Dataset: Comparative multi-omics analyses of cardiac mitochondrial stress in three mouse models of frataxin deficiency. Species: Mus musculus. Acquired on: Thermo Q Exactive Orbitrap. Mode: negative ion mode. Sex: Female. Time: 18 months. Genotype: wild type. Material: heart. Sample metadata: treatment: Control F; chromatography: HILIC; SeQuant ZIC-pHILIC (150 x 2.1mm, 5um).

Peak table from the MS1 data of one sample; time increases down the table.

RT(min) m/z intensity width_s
7.66 172.025 2.1e4 44
7.66 117.075 2.0e4 90
7.66 127.897 1.8e4 13
7.66 187.072 1.7e4 9
7.68 202.026 8.4e4 98
7.68 223.020 7.2e4 39
7.68 292.031 5.8e4 37
7.68 200.020 2.9e4 48
7.68 103.067 2.8e4 19
7.68 343.032 2.7e4 11
7.68 175.025 2.2e4 32
7.68 185.057 1.7e4 29
7.68 186.041 1.7e4 18
7.70 210.983 1.4e5 39
7.70 261.029 7.4e4 15
7.70 150.001 6.4e4 13
7.70 109.008 2.8e4 46
7.70 237.008 2.4e4 38
7.70 280.052 1.9e4 6
7.70 138.002 1.9e4 13
7.70 171.041 1.6e4 27
7.70 347.025 1.6e4 8
7.72 255.019 8.7e4 34
7.72 145.014 5.5e4 44
7.72 225.086 3.5e4 15
7.72 125.900 3.0e4 5
7.72 144.045 2.1e4 19
7.72 119.039 2.1e4 18
7.72 345.094 1.8e4 8
7.72 141.092 1.7e4 13
7.74 196.028 1.4e5 13
7.74 185.043 1.2e5 15
7.74 302.099 1.2e5 14
7.74 221.025 5.5e4 125
7.74 192.088 4.4e4 14
7.74 215.073 3.1e4 9
7.74 267.108 3.0e4 9
7.74 288.084 2.9e4 9
7.74 91.004 2.7e4 170
7.74 132.038 2.2e4 155
